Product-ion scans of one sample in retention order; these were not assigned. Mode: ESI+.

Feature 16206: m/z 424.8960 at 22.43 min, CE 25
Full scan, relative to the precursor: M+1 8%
80.948 4
90.977 57
95.086 4
96.922 4
158.963 3
164.920 6
220.934 100
226.890 4
226.951 4
244.901 5
288.921 79
294.877 6
328.865 5
356.848 25
374.859 14
378.839 4
397.874 6
416.905 3

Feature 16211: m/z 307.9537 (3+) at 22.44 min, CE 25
90.977 100
192.138 16
215.841 19
224.897 13
242.907 29
243.922 16
262.886 22
263.237 15
266.926 60
273.132 20
284.937 54
285.009 18
290.179 18
290.214 17
290.249 29
307.956 19
326.984 16
385.814 13

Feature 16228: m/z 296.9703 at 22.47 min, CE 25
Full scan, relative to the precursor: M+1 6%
80.948 7
90.977 7
95.086 5
109.101 5
121.101 4
186.922 3
204.933 5
214.917 19
232.928 100
243.211 4
250.938 55
255.943 15
256.263 6
261.220 6
273.955 6
274.974 7
279.231 24
292.985 4

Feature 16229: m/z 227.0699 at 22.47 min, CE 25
84.960 62
90.977 100
102.971 10
120.981 3
125.096 4
125.986 30
143.997 50
145.017 3
158.964 16
162.007 7
163.027 16
167.012 9
167.069 2
181.038 3
184.099 2
186.043 8
189.113 3
191.107 4

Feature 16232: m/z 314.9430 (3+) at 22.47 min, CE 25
80.948 7
90.977 8
121.101 7
139.112 9
164.919 13
203.128 41
206.910 8
224.922 7
232.889 12
246.945 10
250.901 78
259.190 20
268.911 100
273.918 13
280.235 15
286.921 8
291.928 12
298.246 13

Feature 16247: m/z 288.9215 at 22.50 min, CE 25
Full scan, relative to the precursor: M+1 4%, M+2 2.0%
90.977 100
220.934 61

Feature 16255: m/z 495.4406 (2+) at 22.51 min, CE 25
81.070 7
83.086 5
85.102 7
90.977 10
95.086 15
97.101 5
109.101 11
123.117 5
183.174 8
214.655 5
282.906 5
318.791 11
336.802 16
350.894 7
383.138 16
436.891 5
439.202 32
495.440 100

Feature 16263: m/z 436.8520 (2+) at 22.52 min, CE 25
82.945 3
90.977 46
164.921 3
220.934 100
226.890 3
232.907 5
288.921 95
300.895 6
328.861 3
330.667 3
368.819 11

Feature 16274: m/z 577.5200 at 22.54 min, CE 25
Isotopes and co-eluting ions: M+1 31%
81.070 14
83.086 11
85.102 8
90.977 6
95.086 20
97.101 9
109.101 13
111.117 3
121.101 6
123.116 5
135.116 5
137.132 4
239.095 4
239.236 7
265.251 7
288.921 4
424.838 4
577.514 100

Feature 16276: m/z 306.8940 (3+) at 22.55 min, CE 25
90.977 100
108.949 2
158.964 9
164.920 4
215.267 2
216.899 7
219.173 2
238.907 23
260.885 9
266.893 2
271.170 4
275.200 4
289.144 2
289.180 12
289.212 2
289.252 2

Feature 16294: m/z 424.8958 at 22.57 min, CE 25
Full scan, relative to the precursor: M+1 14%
81.070 2
90.977 55
95.086 4
96.922 4
102.128 3
158.964 2
164.920 4
215.070 3
220.934 100
226.891 4
244.901 5
288.921 71
294.880 5
328.862 5
356.847 22
374.858 13
378.837 4
397.875 5

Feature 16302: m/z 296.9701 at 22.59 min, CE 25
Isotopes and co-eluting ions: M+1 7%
80.948 5
81.070 3
90.977 6
95.086 5
109.101 3
121.101 4
204.933 5
214.917 18
232.928 100
243.211 4
250.938 61
255.944 16
256.263 8
261.221 5
273.954 7
274.975 6
279.231 23
292.984 4

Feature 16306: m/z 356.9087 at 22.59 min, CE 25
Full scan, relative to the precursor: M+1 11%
80.948 2
90.977 63
158.964 4
220.934 100
226.890 2
261.960 3
288.921 46
328.862 6

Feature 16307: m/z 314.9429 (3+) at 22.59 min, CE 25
90.977 6
139.112 5
164.920 7
203.128 31
206.911 5
224.921 11
232.890 10
246.945 6
250.901 78
259.190 19
268.911 100
273.917 12
280.233 12
286.922 5
291.927 14
292.947 4
298.246 11
310.959 5

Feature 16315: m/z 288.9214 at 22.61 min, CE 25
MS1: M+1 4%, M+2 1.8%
90.977 100
220.934 59

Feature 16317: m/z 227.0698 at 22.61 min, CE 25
84.960 57
90.977 100
97.101 2
102.970 9
120.981 3
125.096 4
125.986 29
143.997 44
145.017 4
158.964 16
162.007 6
163.027 13
167.013 10
181.038 3
186.043 6
189.112 4
191.106 3
209.153 2

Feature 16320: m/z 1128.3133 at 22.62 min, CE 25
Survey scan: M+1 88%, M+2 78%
90.977 25
91.058 10
161.854 10
167.055 28
221.083 14
225.043 35
239.094 59
266.205 10
281.049 10
285.011 16
288.921 12
299.060 75
355.069 100
359.028 72
415.036 23
429.091 45
641.822 10
944.617 11

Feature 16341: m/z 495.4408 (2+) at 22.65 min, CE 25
81.070 6
83.086 7
85.101 7
90.977 9
95.086 12
97.101 5
109.101 11
123.117 6
183.174 10
214.209 6
318.792 14
319.798 5
336.802 20
383.139 15
395.853 7
436.892 7
439.203 31
495.441 100

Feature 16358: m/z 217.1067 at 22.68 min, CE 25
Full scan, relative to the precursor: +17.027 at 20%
80.948 23
83.086 3
89.060 6
90.977 8
101.060 5
105.070 3
111.044 23
119.085 4
129.054 9
133.101 6
135.116 3
143.070 4
147.116 5
155.070 61
161.132 4
173.081 58
199.096 8
217.106 100

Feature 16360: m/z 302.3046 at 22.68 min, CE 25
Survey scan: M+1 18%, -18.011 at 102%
80.948 2
90.977 2
164.920 3
196.206 1
218.948 4
218.984 1
220.904 2
236.959 3
238.916 2
239.201 1
240.232 1
246.923 1
256.261 2
261.964 1
267.193 2
274.936 1
279.955 2
302.304 100

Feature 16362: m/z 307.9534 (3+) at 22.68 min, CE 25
90.977 100
91.980 7
175.241 7
192.137 9
216.217 12
240.929 7
242.908 12
262.889 9
263.237 10
266.926 40
273.132 11
284.937 31
285.010 18
290.181 11
290.214 11
290.249 16
307.953 8
819.100 8

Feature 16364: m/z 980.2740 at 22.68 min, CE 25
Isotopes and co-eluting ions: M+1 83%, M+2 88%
90.977 30
91.057 16
149.044 11
158.964 11
167.055 30
221.084 13
225.043 23
239.094 56
281.050 10
285.009 15
299.061 100
355.070 54
359.028 66
373.079 12
415.034 28
429.087 33
503.105 11
563.076 9

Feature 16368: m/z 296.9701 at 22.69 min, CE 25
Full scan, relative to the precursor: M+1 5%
80.948 6
90.977 7
95.086 5
109.102 3
121.101 4
186.923 3
204.933 5
214.917 19
232.928 100
243.210 4
250.938 60
255.943 16
256.264 6
261.221 5
273.954 6
274.974 5
279.231 23
292.986 3

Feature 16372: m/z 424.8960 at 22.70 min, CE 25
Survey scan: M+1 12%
80.948 4
90.977 59
95.086 5
96.922 5
109.101 3
164.920 6
220.934 100
226.890 4
226.952 3
244.903 5
288.921 76
294.877 4
328.864 6
356.848 22
374.859 11
378.841 5
397.876 5
416.907 3

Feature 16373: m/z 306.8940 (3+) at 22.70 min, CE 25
81.070 2
90.977 100
151.075 3
158.964 9
164.920 3
216.899 9
238.907 19
260.886 8
271.168 3
275.200 4
289.179 14
289.213 2
289.252 2

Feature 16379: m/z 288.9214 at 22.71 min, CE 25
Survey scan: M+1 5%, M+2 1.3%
90.977 100
220.934 59

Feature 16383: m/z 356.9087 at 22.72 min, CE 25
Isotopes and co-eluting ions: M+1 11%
90.977 60
158.964 4
213.833 3
220.934 100
288.921 46
328.864 4

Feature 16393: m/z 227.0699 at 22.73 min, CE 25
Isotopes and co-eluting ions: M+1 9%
84.960 57
90.977 100
102.971 9
120.981 3
125.096 4
125.986 27
143.997 43
145.017 3
158.964 17
162.007 6
163.028 14
167.012 9
181.038 3
186.043 6
189.112 3
191.106 3
209.116 2
209.153 2

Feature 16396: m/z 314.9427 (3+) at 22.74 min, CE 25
80.948 7
90.977 8
139.111 8
164.920 8
203.127 34
206.911 4
224.920 9
232.890 10
250.901 74
259.190 21
268.911 100
273.916 15
280.235 15
286.921 7
291.926 11
292.947 5
298.245 12
310.957 6

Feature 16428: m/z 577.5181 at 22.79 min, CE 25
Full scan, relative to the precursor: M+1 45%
81.070 13
83.086 13
85.101 9
90.977 6
95.086 17
97.101 8
109.101 11
111.117 3
121.101 6
123.116 6
135.116 6
149.132 4
239.094 4
239.235 7
247.242 3
265.253 9
355.069 3
577.515 100

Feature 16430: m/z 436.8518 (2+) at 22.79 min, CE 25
82.945 3
90.977 42
95.085 3
99.081 2
103.393 2
107.495 2
123.117 3
164.920 3
215.941 3
220.934 100
232.908 4
263.492 3
288.921 81
300.893 4
368.820 6
518.165 3

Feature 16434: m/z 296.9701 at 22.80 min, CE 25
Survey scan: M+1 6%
80.948 7
81.070 4
90.977 6
95.086 5
109.101 4
121.101 3
204.933 5
214.917 17
232.928 100
243.209 4
250.938 57
251.237 4
255.944 17
256.263 6
261.220 6
273.954 7
274.974 8
279.231 25

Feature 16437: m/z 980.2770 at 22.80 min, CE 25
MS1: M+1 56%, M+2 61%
80.948 12
90.977 33
167.055 24
221.215 10
222.203 9
225.042 28
239.094 54
281.051 15
285.009 18
288.921 11
299.061 100
346.158 10
355.068 68
359.030 64
415.034 22
429.087 48
503.106 18
933.661 9

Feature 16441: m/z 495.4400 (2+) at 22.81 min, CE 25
81.070 6
83.086 7
85.101 8
90.977 9
95.086 13
109.101 11
123.117 6
183.175 8
239.237 6
282.907 6
318.791 19
319.801 5
336.802 29
383.140 12
395.852 7
436.890 11
439.203 33
495.440 100

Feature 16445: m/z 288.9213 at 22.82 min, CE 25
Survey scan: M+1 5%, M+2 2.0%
90.977 100
220.934 60

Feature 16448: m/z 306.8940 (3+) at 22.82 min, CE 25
90.977 100
158.964 9
164.919 3
216.898 8
238.907 20
260.885 9
271.168 4
275.200 3
289.179 11
289.214 3

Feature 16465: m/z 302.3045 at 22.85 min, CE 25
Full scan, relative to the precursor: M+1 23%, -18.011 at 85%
90.977 2
95.086 2
137.060 1
164.920 2
203.179 1
218.947 2
220.905 3
236.958 3
237.878 1
237.906 2
238.916 2
246.920 1
249.185 1
255.885 1
256.261 1
267.195 3
279.952 2
302.304 100

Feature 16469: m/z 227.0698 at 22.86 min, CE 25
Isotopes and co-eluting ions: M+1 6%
84.960 59
90.977 100
102.970 9
120.981 3
125.096 4
125.986 30
137.132 2
143.997 46
145.017 4
158.964 17
162.007 6
163.027 15
167.013 9
181.038 3
186.044 7
189.112 4
191.107 4
209.153 2

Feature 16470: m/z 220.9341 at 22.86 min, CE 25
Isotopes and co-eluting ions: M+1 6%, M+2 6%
90.977 100

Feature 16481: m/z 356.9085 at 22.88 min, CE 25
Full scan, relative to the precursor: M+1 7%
90.977 63
158.964 3
220.934 100
226.952 2
288.921 49
328.864 5

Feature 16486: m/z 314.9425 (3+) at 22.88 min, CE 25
80.948 7
90.977 9
121.101 6
139.111 9
164.920 9
203.127 37
206.910 6
224.920 7
232.890 11
250.900 77
259.190 21
268.911 100
273.915 13
280.235 12
286.922 8
291.926 12
298.245 12
310.959 7

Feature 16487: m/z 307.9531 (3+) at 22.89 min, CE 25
90.977 100
205.050 10
240.903 12
242.907 29
243.921 11
258.894 13
260.920 10
262.887 12
263.234 10
266.927 41
273.130 11
284.937 39
285.009 13
290.179 14
290.213 20
290.247 18
307.954 11
678.133 10

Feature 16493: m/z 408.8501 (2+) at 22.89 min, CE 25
80.948 100
90.977 31
107.967 15
158.963 7
164.920 4
210.906 5
214.867 8
220.934 10
272.874 5
272.943 8
278.893 13
282.904 23
294.878 4
300.915 4
340.863 37
341.019 5
350.890 20
381.892 4

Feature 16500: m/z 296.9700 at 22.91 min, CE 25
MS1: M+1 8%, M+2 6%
80.948 5
81.070 3
90.977 5
95.086 5
121.101 3
186.923 4
204.932 6
214.917 20
232.928 100
243.209 3
250.938 57
255.944 14
256.263 6
261.219 4
273.954 6
274.974 5
279.231 20
292.985 3

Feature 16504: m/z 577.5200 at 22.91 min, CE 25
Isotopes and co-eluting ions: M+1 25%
81.070 15
83.086 14
85.102 8
90.977 6
95.086 23
97.101 12
109.101 11
111.117 4
121.101 6
123.117 8
135.116 6
239.236 7
247.241 4
265.252 9
288.921 3
355.068 5
481.832 5
577.514 100

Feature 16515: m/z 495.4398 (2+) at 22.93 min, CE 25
81.070 6
83.086 6
85.101 8
90.977 8
95.086 13
109.101 9
183.173 10
282.906 5
318.792 19
319.801 5
336.802 27
359.818 5
377.840 5
383.139 16
395.853 7
436.892 9
439.203 32
495.441 100

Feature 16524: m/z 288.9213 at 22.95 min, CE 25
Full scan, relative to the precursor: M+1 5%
90.977 100
220.934 57

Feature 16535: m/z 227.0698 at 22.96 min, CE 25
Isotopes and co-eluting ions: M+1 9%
84.960 70
90.977 100
97.101 2
102.970 12
107.086 3
120.981 4
125.096 5
125.986 35
143.997 54
145.017 3
158.964 14
162.007 8
163.027 16
167.012 11
181.038 3
186.043 8
189.112 4
191.106 4

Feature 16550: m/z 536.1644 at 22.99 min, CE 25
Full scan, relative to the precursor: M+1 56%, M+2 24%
80.948 6
90.977 32
149.045 9
167.055 24
214.936 7
223.063 8
239.093 6
262.922 9
281.052 10
299.061 100
330.843 35
344.976 10
359.027 13
415.037 25
417.841 6
467.819 9
489.806 6
503.106 9

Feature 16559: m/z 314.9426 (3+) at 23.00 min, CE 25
80.948 7
90.977 10
139.112 8
164.921 8
185.118 7
203.127 36
224.921 7
232.890 14
246.946 6
250.901 73
259.190 22
268.911 100
273.916 14
280.234 10
286.921 8
291.926 13
298.246 13
310.958 6

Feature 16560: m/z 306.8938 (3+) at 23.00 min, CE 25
90.977 100
109.101 2
121.101 2
158.964 8
164.920 3
216.899 7
238.907 19
260.885 9
266.893 2
271.169 3
275.201 3
289.180 10
289.215 2

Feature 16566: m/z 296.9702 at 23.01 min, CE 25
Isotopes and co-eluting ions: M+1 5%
80.948 6
81.070 4
90.977 7
95.086 5
109.101 3
121.101 4
204.933 5
214.917 16
232.928 100
243.210 4
250.938 57
255.944 16
256.263 7
261.221 4
273.954 7
274.974 6
279.231 20
292.985 3

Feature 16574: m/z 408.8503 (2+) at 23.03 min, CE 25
80.948 100
90.977 40
107.967 11
158.964 6
204.957 7
210.906 5
220.934 9
272.944 8
278.894 16
282.904 31
294.878 6
300.914 8
318.790 7
336.801 7
340.864 36
350.893 21
358.876 6
550.474 6

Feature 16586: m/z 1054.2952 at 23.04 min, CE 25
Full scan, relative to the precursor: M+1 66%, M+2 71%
90.977 19
91.058 22
96.922 9
158.964 12
167.055 27
221.084 16
225.042 36
239.094 72
281.050 12
285.011 20
288.921 11
295.104 11
299.061 91
344.970 11
355.069 100
359.027 47
415.034 20
429.086 27

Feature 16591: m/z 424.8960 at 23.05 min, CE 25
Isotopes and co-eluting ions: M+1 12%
81.070 3
90.977 62
95.086 4
96.922 5
133.087 3
158.964 4
164.920 3
215.274 3
220.934 100
226.891 3
226.952 4
288.921 83
294.878 3
328.863 6
356.849 19
374.859 6
378.840 4
397.873 3

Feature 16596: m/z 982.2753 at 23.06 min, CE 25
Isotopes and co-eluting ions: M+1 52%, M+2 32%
90.977 48
91.058 25
167.055 40
214.869 32
225.042 34
239.095 59
281.052 20
285.008 21
288.924 20
299.060 100
300.061 41
301.058 19
301.848 25
355.070 49
359.029 60
361.027 29
429.087 38
430.090 22

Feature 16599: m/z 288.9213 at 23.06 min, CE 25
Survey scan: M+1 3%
90.977 100
220.934 59

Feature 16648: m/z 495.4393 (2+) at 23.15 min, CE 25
81.070 6
83.086 6
85.101 7
90.977 11
95.086 18
97.101 7
109.101 12
123.117 6
183.174 9
282.905 6
318.791 21
319.799 7
336.801 34
383.139 13
395.852 9
436.894 12
439.202 37
495.441 100

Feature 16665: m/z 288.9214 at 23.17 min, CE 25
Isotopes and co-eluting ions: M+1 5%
90.977 100
220.934 59

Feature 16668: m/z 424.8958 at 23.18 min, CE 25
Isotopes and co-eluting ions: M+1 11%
80.948 3
81.070 3
85.101 3
90.977 56
95.086 4
96.922 4
158.964 5
164.920 3
220.934 100
226.892 4
226.952 3
239.148 2
244.901 4
288.921 74
328.864 5
356.849 13
374.858 8
378.839 4

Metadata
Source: Homo sapiens
Mass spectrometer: ABI Sciex 6600 TripleTOF
Study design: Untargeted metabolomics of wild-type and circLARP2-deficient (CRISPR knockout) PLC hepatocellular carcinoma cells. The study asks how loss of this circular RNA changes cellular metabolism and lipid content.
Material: Cultured cells
Genotype: wild type
Strain: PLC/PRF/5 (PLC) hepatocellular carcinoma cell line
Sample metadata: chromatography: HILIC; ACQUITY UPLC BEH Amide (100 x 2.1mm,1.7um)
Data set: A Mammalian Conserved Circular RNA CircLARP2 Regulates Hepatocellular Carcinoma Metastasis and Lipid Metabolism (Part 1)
